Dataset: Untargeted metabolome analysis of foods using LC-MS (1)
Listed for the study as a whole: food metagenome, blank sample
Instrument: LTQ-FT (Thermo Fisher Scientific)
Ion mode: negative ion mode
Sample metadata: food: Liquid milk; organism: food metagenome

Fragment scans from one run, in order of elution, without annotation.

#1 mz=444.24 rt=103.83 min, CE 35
mz:426.3651 ab:306; mz:425.4243 ab:381; mz:408.3064 ab:308; mz:407.2742 ab:361; mz:401.4015 ab:44; mz:399.4162 ab:430; mz:390.3807 ab:103; mz:389.3278 ab:640; mz:388.4521 ab:525; mz:387.2366 ab:999; mz:386.2689 ab:107; mz:384.2582 ab:48; mz:381.3911 ab:91; mz:376.0407 ab:159; mz:369.3478 ab:69; mz:364.4227 ab:148; mz:354.8077 ab:160; mz:343.2387 ab:47; mz:337.2975 ab:99; mz:327.1370 ab:139; mz:313.8218 ab:127; mz:311.2068 ab:131; mz:267.2843 ab:110; mz:240.2291 ab:81; mz:214.0119 ab:84; mz:199.0703 ab:114; mz:198.0795 ab:88; mz:176.0499 ab:72

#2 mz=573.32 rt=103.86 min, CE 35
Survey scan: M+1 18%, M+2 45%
mz:555.8562 ab:16; mz:555.1072 ab:24; mz:529.5366 ab:29; mz:519.5762 ab:999; mz:517.3963 ab:14; mz:405.2960 ab:12

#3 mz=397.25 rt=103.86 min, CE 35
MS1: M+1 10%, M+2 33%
mz:391.3945 ab:25; mz:381.3009 ab:39; mz:380.2480 ab:17; mz:379.3474 ab:330; mz:377.3778 ab:21; mz:367.3820 ab:42; mz:360.8961 ab:36; mz:356.0648 ab:27; mz:355.3902 ab:30; mz:353.2681 ab:224; mz:343.2819 ab:999; mz:341.3979 ab:15; mz:339.2336 ab:283; mz:337.3838 ab:51; mz:333.2797 ab:31; mz:317.2957 ab:77; mz:312.2497 ab:68; mz:311.3242 ab:14; mz:295.0810 ab:34; mz:293.2283 ab:64; mz:285.1512 ab:25; mz:267.1424 ab:22; mz:265.1309 ab:23; mz:251.1592 ab:20; mz:153.1569 ab:17; mz:151.0500 ab:26; mz:122.0622 ab:18; mz:116.9216 ab:20

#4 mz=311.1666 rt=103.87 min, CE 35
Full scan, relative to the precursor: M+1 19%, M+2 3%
mz:293.2298 ab:93; mz:266.9024 ab:13; mz:253.1143 ab:13; mz:249.1973 ab:37; mz:247.2225 ab:88; mz:239.1387 ab:44; mz:226.1273 ab:18; mz:225.1469 ab:35; mz:198.0115 ab:77; mz:197.0598 ab:143; mz:183.9627 ab:151; mz:183.0287 ab:999; mz:169.9737 ab:34

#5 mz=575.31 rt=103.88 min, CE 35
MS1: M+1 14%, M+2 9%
mz:558.9979 ab:25; mz:557.5206 ab:21; mz:556.4547 ab:34; mz:539.1796 ab:49; mz:531.3900 ab:38; mz:522.0987 ab:13; mz:521.4680 ab:727; mz:520.6819 ab:223; mz:519.5129 ab:999; mz:516.5334 ab:11; mz:487.4841 ab:16; mz:465.1996 ab:12; mz:431.3746 ab:20; mz:393.3666 ab:20; mz:347.3817 ab:20

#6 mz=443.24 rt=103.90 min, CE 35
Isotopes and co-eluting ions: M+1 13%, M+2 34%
mz:425.3374 ab:424; mz:407.2743 ab:999; mz:399.2710 ab:440; mz:391.1513 ab:91; mz:389.3319 ab:94; mz:387.4187 ab:783; mz:383.3122 ab:76; mz:363.3306 ab:61; mz:357.7514 ab:164; mz:355.3673 ab:114; mz:353.3096 ab:636; mz:349.4009 ab:139; mz:341.2328 ab:61; mz:337.3680 ab:141; mz:335.1206 ab:154; mz:330.1826 ab:71; mz:329.3929 ab:81; mz:317.1415 ab:100; mz:315.2012 ab:88; mz:277.2932 ab:83; mz:225.0978 ab:200; mz:219.1110 ab:89; mz:207.1696 ab:75; mz:201.1301 ab:90; mz:188.0966 ab:91; mz:173.1630 ab:62; mz:138.1282 ab:57; mz:130.9123 ab:84

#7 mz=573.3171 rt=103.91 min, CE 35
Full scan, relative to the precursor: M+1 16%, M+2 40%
mz:555.6078 ab:53; mz:519.4334 ab:999; mz:501.5170 ab:16; mz:346.7477 ab:13

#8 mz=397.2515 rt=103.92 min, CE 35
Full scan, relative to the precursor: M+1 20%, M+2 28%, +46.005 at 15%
mz:381.4034 ab:17; mz:379.3051 ab:361; mz:369.1763 ab:67; mz:366.1502 ab:41; mz:361.1323 ab:71; mz:359.7284 ab:33; mz:359.1213 ab:52; mz:355.0031 ab:26; mz:353.1270 ab:100; mz:352.4034 ab:24; mz:345.2400 ab:28; mz:343.4230 ab:999; mz:335.2203 ab:64; mz:333.2310 ab:31; mz:325.3283 ab:764; mz:323.1548 ab:23; mz:317.1919 ab:27; mz:313.3805 ab:105; mz:312.2451 ab:44; mz:309.3239 ab:26; mz:291.1087 ab:15; mz:281.0484 ab:52; mz:249.3062 ab:33; mz:226.8916 ab:52; mz:211.9479 ab:13; mz:179.1001 ab:19; mz:137.1257 ab:23

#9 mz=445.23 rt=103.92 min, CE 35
mz:427.0252 ab:474; mz:425.3630 ab:120; mz:409.3996 ab:855; mz:408.4423 ab:616; mz:407.2151 ab:318; mz:401.3311 ab:827; mz:400.4079 ab:272; mz:390.3803 ab:551; mz:388.4503 ab:860; mz:387.2366 ab:355; mz:386.2787 ab:111; mz:382.3076 ab:230; mz:381.0002 ab:999; mz:371.3905 ab:410; mz:359.4063 ab:312; mz:355.1320 ab:557; mz:353.1559 ab:358; mz:339.3151 ab:607; mz:337.4103 ab:103; mz:335.2480 ab:559; mz:303.2722 ab:127; mz:297.0235 ab:165; mz:253.2691 ab:128; mz:223.0694 ab:108; mz:196.9606 ab:193; mz:193.9333 ab:120; mz:178.8875 ab:148; mz:143.1351 ab:200

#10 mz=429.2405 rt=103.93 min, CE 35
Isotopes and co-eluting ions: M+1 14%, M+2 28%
mz:412.5016 ab:36; mz:411.2793 ab:999; mz:401.2165 ab:93; mz:399.2582 ab:72; mz:398.1729 ab:41; mz:396.4431 ab:95; mz:393.1654 ab:301; mz:390.9408 ab:102; mz:383.4120 ab:102; mz:372.3551 ab:60; mz:371.3987 ab:65; mz:369.2247 ab:39; mz:343.2296 ab:281; mz:341.3383 ab:897; mz:339.3474 ab:669; mz:333.2344 ab:66; mz:325.3907 ab:39; mz:323.2008 ab:70; mz:285.1658 ab:32; mz:281.1100 ab:113; mz:256.2004 ab:77; mz:232.1734 ab:91; mz:207.9292 ab:32; mz:176.0782 ab:42; mz:159.9331 ab:51; mz:159.0743 ab:31; mz:143.8109 ab:61; mz:142.8619 ab:30

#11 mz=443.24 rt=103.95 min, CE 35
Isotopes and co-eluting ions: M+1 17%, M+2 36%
mz:427.2040 ab:81; mz:425.2879 ab:228; mz:409.7221 ab:57; mz:407.3577 ab:528; mz:399.2870 ab:200; mz:398.4311 ab:126; mz:389.4279 ab:388; mz:387.4679 ab:999; mz:385.3900 ab:131; mz:373.8960 ab:51; mz:371.2758 ab:75; mz:362.9756 ab:42; mz:355.2709 ab:395; mz:353.3179 ab:370; mz:352.3074 ab:44; mz:350.9679 ab:44; mz:349.2703 ab:56; mz:342.8595 ab:73; mz:337.1943 ab:77; mz:335.1828 ab:40; mz:295.3367 ab:136; mz:293.2112 ab:139; mz:283.2833 ab:65; mz:251.1523 ab:39; mz:195.1945 ab:43; mz:190.9221 ab:57; mz:189.0575 ab:47; mz:185.0206 ab:163

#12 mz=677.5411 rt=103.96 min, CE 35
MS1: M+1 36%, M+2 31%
mz:660.4791 ab:276; mz:659.4095 ab:999; mz:641.4988 ab:370; mz:633.6605 ab:384; mz:631.6899 ab:182; mz:623.0420 ab:47; mz:619.4318 ab:212; mz:615.5331 ab:880; mz:613.8105 ab:63; mz:613.0058 ab:221; mz:604.7722 ab:115; mz:597.7503 ab:36; mz:593.1396 ab:115; mz:587.9614 ab:104; mz:579.4670 ab:87; mz:534.2256 ab:87; mz:521.2736 ab:107; mz:489.3455 ab:140; mz:461.3113 ab:81; mz:434.3397 ab:28; mz:431.2988 ab:70; mz:369.2016 ab:65; mz:331.2480 ab:99; mz:309.3133 ab:39; mz:303.2558 ab:80; mz:209.2065 ab:34

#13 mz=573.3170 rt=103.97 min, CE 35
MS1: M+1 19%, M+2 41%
mz:555.6683 ab:27; mz:529.1523 ab:15; mz:519.4830 ab:999

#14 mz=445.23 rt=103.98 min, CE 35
mz:439.3996 ab:560; mz:427.4376 ab:661; mz:409.3118 ab:323; mz:407.4478 ab:781; mz:402.4882 ab:184; mz:401.1703 ab:698; mz:399.2984 ab:320; mz:391.1270 ab:113; mz:389.4655 ab:577; mz:387.2338 ab:588; mz:381.0207 ab:999; mz:371.4514 ab:255; mz:358.2714 ab:96; mz:355.3376 ab:652; mz:353.3968 ab:433; mz:342.2395 ab:185; mz:337.2002 ab:145; mz:335.3010 ab:261; mz:325.2768 ab:146; mz:319.3219 ab:329; mz:279.3450 ab:102; mz:275.2887 ab:303; mz:197.1743 ab:136; mz:180.2184 ab:285; mz:179.1159 ab:207; mz:154.9353 ab:137; mz:143.0678 ab:145; mz:132.9071 ab:146

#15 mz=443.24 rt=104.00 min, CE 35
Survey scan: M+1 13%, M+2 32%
mz:425.3727 ab:999; mz:424.4615 ab:608; mz:416.8291 ab:105; mz:414.5057 ab:157; mz:407.3631 ab:984; mz:399.4819 ab:500; mz:391.2134 ab:181; mz:389.2954 ab:319; mz:388.3134 ab:158; mz:387.3607 ab:655; mz:385.1252 ab:93; mz:381.3562 ab:79; mz:369.3747 ab:126; mz:365.1863 ab:89; mz:359.4365 ab:77; mz:355.3495 ab:308; mz:353.3028 ab:776; mz:336.2970 ab:67; mz:335.0710 ab:133; mz:317.3567 ab:118; mz:302.9388 ab:172; mz:299.0335 ab:62; mz:277.2696 ab:110; mz:263.3072 ab:62; mz:261.1491 ab:143; mz:252.9070 ab:158; mz:235.1801 ab:62; mz:183.0652 ab:82

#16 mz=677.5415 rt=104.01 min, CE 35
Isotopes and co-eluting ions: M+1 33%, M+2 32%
mz:660.6261 ab:45; mz:659.6965 ab:999; mz:658.8627 ab:156; mz:647.5648 ab:35; mz:642.7929 ab:103; mz:642.0295 ab:66; mz:641.2781 ab:151; mz:640.3293 ab:39; mz:639.5493 ab:68; mz:633.8283 ab:40; mz:633.1611 ab:39; mz:632.1279 ab:253; mz:623.1973 ab:104; mz:619.9339 ab:215; mz:619.1686 ab:71; mz:615.5627 ab:173; mz:614.7329 ab:110; mz:613.1204 ab:165; mz:593.0139 ab:147; mz:589.4421 ab:37; mz:564.0651 ab:92; mz:539.7191 ab:41; mz:519.2853 ab:117; mz:449.1970 ab:41; mz:447.8406 ab:65; mz:431.6637 ab:76; mz:396.7110 ab:43; mz:283.0984 ab:31

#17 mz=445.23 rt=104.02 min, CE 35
mz:439.3572 ab:129; mz:429.2719 ab:248; mz:427.4563 ab:343; mz:426.7788 ab:620; mz:413.4842 ab:115; mz:408.7068 ab:163; mz:407.3985 ab:999; mz:403.4301 ab:110; mz:401.3145 ab:573; mz:400.2410 ab:192; mz:399.0699 ab:295; mz:390.3072 ab:308; mz:389.2053 ab:309; mz:382.3534 ab:325; mz:380.9276 ab:760; mz:371.3878 ab:95; mz:357.4398 ab:364; mz:355.3397 ab:366; mz:353.4236 ab:410; mz:345.3498 ab:211; mz:337.2342 ab:392; mz:325.3136 ab:99; mz:285.2968 ab:355; mz:279.3396 ab:111; mz:249.2263 ab:99; mz:230.1888 ab:101; mz:179.0907 ab:192; mz:173.0043 ab:210

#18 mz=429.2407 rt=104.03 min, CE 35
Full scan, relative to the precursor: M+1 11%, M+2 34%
mz:411.3157 ab:763; mz:410.3134 ab:64; mz:402.3639 ab:72; mz:396.3124 ab:98; mz:395.2519 ab:34; mz:391.2766 ab:129; mz:388.1953 ab:46; mz:384.2565 ab:202; mz:383.2497 ab:36; mz:375.1191 ab:48; mz:371.0471 ab:30; mz:357.2565 ab:105; mz:349.4017 ab:43; mz:344.2671 ab:35; mz:343.3032 ab:178; mz:341.3058 ab:999; mz:339.2279 ab:396; mz:327.1647 ab:158; mz:323.2837 ab:47; mz:313.3026 ab:81; mz:295.2050 ab:41; mz:175.9457 ab:33; mz:161.8666 ab:56; mz:160.9174 ab:57; mz:158.7977 ab:45; mz:143.8497 ab:48; mz:142.9698 ab:40; mz:126.9718 ab:36

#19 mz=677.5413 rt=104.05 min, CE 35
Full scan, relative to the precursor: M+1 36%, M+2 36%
mz:659.6967 ab:649; mz:644.3900 ab:161; mz:643.4785 ab:48; mz:641.9555 ab:144; mz:641.2540 ab:146; mz:640.3629 ab:43; mz:633.7119 ab:422; mz:631.2564 ab:205; mz:625.4002 ab:130; mz:623.5685 ab:268; mz:619.4865 ab:195; mz:617.7885 ab:89; mz:616.6132 ab:99; mz:615.8195 ab:999; mz:613.0248 ab:536; mz:602.0356 ab:34; mz:597.4236 ab:99; mz:592.7844 ab:59; mz:591.8650 ab:42; mz:589.7953 ab:136; mz:547.3685 ab:92; mz:511.4670 ab:42; mz:497.3250 ab:96; mz:493.5693 ab:106; mz:449.4309 ab:233; mz:445.8505 ab:44; mz:311.2255 ab:87; mz:257.2084 ab:81

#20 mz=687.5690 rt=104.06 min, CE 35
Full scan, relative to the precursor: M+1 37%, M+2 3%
mz:671.2393 ab:23; mz:669.3312 ab:24; mz:651.4962 ab:24; mz:649.4305 ab:16; mz:643.5521 ab:15; mz:641.7888 ab:999; mz:613.6089 ab:13; mz:607.8387 ab:16; mz:605.6462 ab:22; mz:603.6724 ab:16; mz:599.7781 ab:11; mz:481.4952 ab:13

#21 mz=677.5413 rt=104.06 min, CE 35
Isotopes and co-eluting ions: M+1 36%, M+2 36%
mz:661.8044 ab:999; mz:644.4267 ab:81; mz:643.6079 ab:155; mz:641.4919 ab:113; mz:636.0128 ab:127; mz:633.1770 ab:205; mz:625.3363 ab:33; mz:623.5743 ab:181; mz:619.7354 ab:181; mz:617.5995 ab:299; mz:608.2303 ab:81; mz:592.9861 ab:79; mz:591.2974 ab:50; mz:589.6172 ab:78; mz:577.3623 ab:41; mz:575.9769 ab:139; mz:561.4909 ab:46; mz:556.9399 ab:41; mz:533.3199 ab:95; mz:509.6228 ab:50; mz:409.4383 ab:31; mz:393.4115 ab:56; mz:383.7937 ab:102; mz:343.2009 ab:64; mz:334.8392 ab:70; mz:312.2299 ab:66; mz:271.2202 ab:26; mz:252.8781 ab:50

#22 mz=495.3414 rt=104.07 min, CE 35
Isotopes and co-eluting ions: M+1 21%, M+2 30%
mz:480.2511 ab:75; mz:479.2366 ab:287; mz:478.4232 ab:200; mz:477.4866 ab:999; mz:476.5057 ab:205; mz:467.5596 ab:30; mz:459.4493 ab:137; mz:458.5518 ab:28; mz:457.0554 ab:71; mz:451.2748 ab:295; mz:449.3628 ab:141; mz:440.8693 ab:20; mz:439.2722 ab:34; mz:437.3684 ab:98; mz:431.9998 ab:24; mz:431.0897 ab:673; mz:427.0167 ab:24; mz:423.1740 ab:19; mz:421.2926 ab:38; mz:397.8104 ab:47; mz:395.6557 ab:21; mz:395.0129 ab:35; mz:369.0163 ab:31; mz:362.8475 ab:26; mz:353.4187 ab:18; mz:321.3289 ab:18; mz:303.1755 ab:32; mz:243.1608 ab:66

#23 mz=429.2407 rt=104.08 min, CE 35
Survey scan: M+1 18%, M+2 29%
mz:414.2721 ab:159; mz:413.2077 ab:69; mz:411.4231 ab:764; mz:409.1833 ab:92; mz:400.9043 ab:94; mz:395.7440 ab:49; mz:393.4853 ab:292; mz:391.2862 ab:88; mz:384.7193 ab:388; mz:369.0247 ab:69; mz:367.2299 ab:55; mz:355.0640 ab:62; mz:347.1363 ab:56; mz:341.2891 ab:999; mz:339.1415 ab:741; mz:333.1869 ab:41; mz:331.9914 ab:66; mz:325.3381 ab:69; mz:263.2550 ab:126; mz:258.9809 ab:92; mz:242.8983 ab:52; mz:241.1550 ab:73; mz:227.0614 ab:73; mz:197.1413 ab:44; mz:176.8821 ab:65; mz:176.0262 ab:62; mz:164.1591 ab:88; mz:143.9174 ab:141

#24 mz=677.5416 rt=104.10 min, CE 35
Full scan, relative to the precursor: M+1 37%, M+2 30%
mz:661.5377 ab:999; mz:656.4886 ab:140; mz:647.1448 ab:80; mz:643.3211 ab:72; mz:640.4413 ab:58; mz:633.5302 ab:113; mz:625.0258 ab:83; mz:619.7037 ab:113; mz:617.8542 ab:185; mz:616.4263 ab:504; mz:605.9101 ab:83; mz:598.1855 ab:92; mz:591.1381 ab:72; mz:584.8045 ab:90; mz:581.6321 ab:124; mz:580.2518 ab:63; mz:565.3242 ab:66; mz:563.0430 ab:103; mz:523.1835 ab:74; mz:499.3195 ab:73; mz:493.4316 ab:64; mz:490.6868 ab:137; mz:478.1686 ab:61; mz:426.4984 ab:158; mz:410.8066 ab:156; mz:375.2493 ab:90; mz:373.3828 ab:53; mz:329.6612 ab:158

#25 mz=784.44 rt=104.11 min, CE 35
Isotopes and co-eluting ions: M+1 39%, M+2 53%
mz:767.5500 ab:15; mz:766.5108 ab:13; mz:749.0961 ab:12; mz:748.4187 ab:167; mz:746.3068 ab:33; mz:741.0145 ab:10; mz:740.4072 ab:18; mz:659.7033 ab:24; mz:543.1327 ab:10; mz:498.6741 ab:21; mz:454.2726 ab:999; mz:439.3879 ab:48

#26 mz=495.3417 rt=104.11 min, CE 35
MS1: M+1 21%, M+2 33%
mz:493.1799 ab:105; mz:480.2929 ab:45; mz:479.3418 ab:253; mz:478.3694 ab:367; mz:477.5122 ab:999; mz:476.4015 ab:233; mz:459.3425 ab:249; mz:458.2336 ab:81; mz:457.1580 ab:123; mz:451.4531 ab:228; mz:448.9439 ab:41; mz:440.4265 ab:30; mz:433.5191 ab:197; mz:432.0971 ab:31; mz:431.1114 ab:699; mz:421.3420 ab:48; mz:411.0371 ab:71; mz:407.2608 ab:70; mz:393.2464 ab:35; mz:385.2132 ab:61; mz:365.4527 ab:26; mz:361.1963 ab:27; mz:337.0067 ab:42; mz:269.9122 ab:42; mz:241.1670 ab:27; mz:213.0516 ab:34; mz:201.1414 ab:28; mz:189.0120 ab:27

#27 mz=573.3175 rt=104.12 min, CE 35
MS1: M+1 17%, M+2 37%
mz:557.6974 ab:37; mz:556.5545 ab:50; mz:538.0976 ab:11; mz:537.3030 ab:15; mz:536.6347 ab:11; mz:530.3047 ab:56; mz:521.5410 ab:474; mz:520.6727 ab:222; mz:519.4812 ab:999; mz:517.3653 ab:26; mz:513.7685 ab:10; mz:511.3897 ab:18; mz:499.5308 ab:17; mz:497.4232 ab:18; mz:470.0938 ab:11; mz:461.0777 ab:37; mz:439.1516 ab:14; mz:406.3328 ab:15; mz:353.3755 ab:22; mz:346.6576 ab:11; mz:325.3771 ab:11; mz:284.8449 ab:12

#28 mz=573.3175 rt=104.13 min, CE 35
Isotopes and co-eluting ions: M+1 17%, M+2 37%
mz:555.5301 ab:34; mz:538.3232 ab:13; mz:536.5832 ab:11; mz:535.5745 ab:19; mz:530.4178 ab:48; mz:528.4445 ab:14; mz:520.4841 ab:999; mz:519.4680 ab:191; mz:513.4876 ab:16; mz:489.9810 ab:11; mz:383.1693 ab:23

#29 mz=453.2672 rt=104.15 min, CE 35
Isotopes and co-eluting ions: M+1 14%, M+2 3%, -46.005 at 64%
mz:435.0712 ab:49; mz:407.4018 ab:999

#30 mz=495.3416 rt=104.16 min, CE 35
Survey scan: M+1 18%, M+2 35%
mz:480.4556 ab:180; mz:479.4233 ab:268; mz:478.5181 ab:424; mz:477.5198 ab:999; mz:476.7232 ab:362; mz:475.8757 ab:62; mz:459.4043 ab:115; mz:458.1965 ab:83; mz:457.1120 ab:77; mz:452.4459 ab:50; mz:451.4703 ab:142; mz:450.4493 ab:33; mz:449.2579 ab:251; mz:441.3896 ab:27; mz:437.3169 ab:142; mz:432.3408 ab:50; mz:431.0548 ab:462; mz:423.3847 ab:95; mz:421.3905 ab:41; mz:415.2986 ab:31; mz:340.8600 ab:40; mz:338.1777 ab:37; mz:295.0403 ab:39; mz:285.0872 ab:30; mz:244.0635 ab:114; mz:242.8972 ab:34; mz:241.1201 ab:141; mz:227.0487 ab:29
